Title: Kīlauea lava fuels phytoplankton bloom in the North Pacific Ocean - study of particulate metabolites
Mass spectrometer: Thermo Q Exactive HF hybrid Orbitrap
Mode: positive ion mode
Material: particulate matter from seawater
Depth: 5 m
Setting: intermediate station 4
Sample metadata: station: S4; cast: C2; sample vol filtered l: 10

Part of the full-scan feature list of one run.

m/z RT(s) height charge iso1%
177.0549 34 7.2e4 - -
171.1379 34 7.2e4 - -
135.0441 34 6.5e4 - -
155.1066 34 6.5e4 - -
111.5411 34 6.4e4 - -
104.0710 34 5.8e4 - -
168.9606 34 5.8e4 - -
169.1223 34 5.5e4 - -
112.0760 34 5.3e4 - -
140.0212 34 4.5e4 - -
133.0649 34 3.9e4 - -
209.1536 34 3.8e4 - -
148.0185 34 7.3e5 - -
102.0918 34 6.0e5 - -
101.0602 34 4.2e5 - -
176.0134 34 4.1e5 - -
102.0135 34 4.0e5 - -
95.0190 34 4.0e5 - -
171.0345 34 2.5e5 - -
199.0295 34 2.4e5 - -
113.0964 34 2.0e5 - -
99.0445 34 1.6e5 - -
157.1224 34 8.9e4 - -
117.9908 35 9.0e5 - -
184.0303 35 8.1e5 - -
161.0143 35 7.6e5 - -
138.4800 35 4.1e5 - -
168.0255 35 8.5e5 - -
323.0914 35 7.3e5 - -
213.0013 35 5.7e5 - -
109.5610 35 9.0e5 - -
188.0618 35 8.5e5 - -
359.4428 35 8.4e5 - -
186.9712 35 8.1e5 - -
265.9667 35 7.9e5 - -
199.4780 35 7.6e5 - -
299.4743 35 7.5e5 - -
330.9406 35 6.9e5 - -
129.9794 35 5.8e5 - -
185.0236 35 5.5e5 - -
165.0162 36 9.2e5 - -
316.2770 36 9.2e5 - -
287.9663 36 9.1e5 - -
346.9183 36 9.0e5 - -
114.5587 36 8.8e5 - -
311.2849 36 8.4e5 - -
178.0151 36 7.8e5 - -
104.9082 36 7.7e5 - -
105.4925 36 7.4e5 - -
128.4950 36 6.7e5 - -
341.4190 36 6.4e5 - -
138.0275 36 5.2e5 - -
104.0495 36 8.6e5 - -
315.9755 36 8.5e5 - -
279.9596 36 8.5e5 - -
327.6117 36 8.3e5 - -
196.0389 36 7.1e5 - -
326.9460 36 5.9e5 - -
148.9906 36 9.2e5 - -
217.4701 36 9.2e5 - -
186.4971 36 7.8e5 - -
447.3897 36 7.4e5 - -
263.9338 36 7.4e5 - -
171.5094 36 7.4e5 - -
181.0717 36 7.2e5 - -
202.4738 36 6.2e5 - -
293.3028 36 5.6e5 - -
491.3635 37 9.3e5 - -
231.9748 37 9.3e5 - -
212.9522 37 9.2e5 - -
210.4628 37 9.2e5 - -
371.9167 37 8.5e5 - -
373.2500 37 8.5e5 - -
148.4919 37 8.1e5 - -
102.5328 37 7.9e5 - -
176.0272 37 7.9e5 - -
437.9047 37 7.0e5 - -
303.4377 37 6.9e5 - -
284.0038 37 6.5e5 - -
323.9322 37 6.5e5 - -
260.9878 37 6.5e5 - -
212.4778 37 6.2e5 - -
371.4261 37 6.0e5 - -
91.0196 37 5.7e5 - -
181.9788 37 9.3e5 - -
426.8946 37 9.2e5 - -
155.9803 37 9.1e5 - -
262.9657 37 8.9e5 - -
327.9763 37 8.8e5 - -
381.9047 37 8.8e5 - -
246.9886 37 8.7e5 - -
434.8829 37 8.5e5 - -
351.9113 37 8.4e5 - -
121.9923 37 8.4e5 - -
135.4671 37 8.3e5 - -
502.8715 37 8.2e5 - -
499.3522 37 8.1e5 - -
235.4807 37 8.1e5 - -
412.8955 37 7.9e5 - -
310.4413 37 7.8e5 - -
375.3889 37 7.6e5 - -
140.5337 37 7.6e5 - -
437.9154 37 7.1e5 - -
322.9656 37 6.9e5 - -
446.8914 37 9.0e5 - -
365.9092 37 8.5e5 - -
173.4971 37 7.4e5 - -
145.4889 37 7.0e5 - -
302.4393 38 8.6e5 - -
231.9926 38 7.6e5 - -
204.9091 38 9.1e5 - -
438.9120 38 7.2e5 - -
166.9163 38 4.7e5 - -
163.0117 39 8.9e5 - -
148.0274 39 5.4e5 - -
147.0307 39 4.9e5 - -
130.0236 39 4.8e5 - -
167.9673 39 8.0e5 - -
173.9161 39 7.2e5 - -
184.8994 39 6.7e5 - -
183.9449 39 6.5e5 - -
282.8348 39 5.2e5 - -
214.9426 39 4.0e5 - -
202.9594 39 3.9e5 - -
290.8481 39 3.7e5 - -
273.9161 39 3.4e5 - -
94.0656 39 3.0e5 - -
640.5370 41 7.6e5 - -
718.4652 41 7.3e5 - -
99.9803 41 6.0e5 - -
291.8303 41 5.8e5 - -
720.4628 41 5.2e5 - -
393.7156 41 4.9e5 - -
878.3610 41 4.3e5 - -
820.4026 41 3.8e5 - -
145.0011 41 2.9e5 - -
622.5447 41 9.3e5 - -
192.8811 41 8.9e5 - -
484.6349 41 8.8e5 - -
159.9356 41 8.7e5 - -
726.4806 41 8.7e5 - -
646.5280 41 8.7e5 - -
566.5830 41 8.5e5 - -
544.5900 41 8.5e5 - -
424.6790 41 8.4e5 - -
472.6521 41 8.4e5 - -
588.5692 41 8.3e5 - -
190.8481 41 8.3e5 - -
562.5891 41 8.3e5 - -
310.7600 41 8.3e5 - -
177.9461 41 8.2e5 - -
624.5414 41 8.2e5 - -
464.6639 41 8.0e5 - -
602.5757 41 8.0e5 - -
786.4361 41 7.9e5 - -
612.5604 41 7.9e5 - -
444.6736 41 7.8e5 - -
426.6765 41 7.7e5 - -
414.6934 41 7.7e5 - -
778.4484 41 7.7e5 - -
356.7349 41 7.5e5 - -
540.5960 41 7.4e5 - -
620.5476 41 7.3e5 - -
680.5018 41 7.1e5 - -
798.4162 41 7.1e5 - -
482.6379 41 7.0e5 - -
252.8007 41 7.0e5 - -
219.8912 41 7.0e5 - -
706.4834 41 7.0e5 - -
698.4955 41 7.0e5 - -
178.8648 41 6.6e5 - -
192.8452 41 6.6e5 - -
231.8746 41 6.5e5 - -
522.6225 41 6.5e5 - -
250.8397 41 6.3e5 - -
682.4989 41 6.2e5 - -
670.5193 41 6.1e5 - -
368.7180 41 6.1e5 - -
654.5297 41 6.0e5 - -
796.4187 41 5.9e5 - -
173.9161 41 5.8e5 - -
720.4902 41 5.8e5 - -
233.8716 41 5.8e5 - -
716.4682 41 5.7e5 - -
828.4351 41 5.7e5 - -
486.6317 41 5.7e5 - -
320.7704 41 5.7e5 - -
826.4383 41 5.7e5 - -
602.5486 41 5.6e5 - -
399.7067 41 5.5e5 - -
658.5094 41 5.4e5 - -
660.5064 41 5.3e5 - -
760.4479 41 5.3e5 - -
364.7245 41 5.2e5 - -
800.4131 41 5.2e5 - -
532.6073 41 5.2e5 - -
389.7214 41 5.1e5 - -
308.7586 41 5.1e5 - -
546.5874 41 5.0e5 - -
648.5247 41 5.0e5 - -
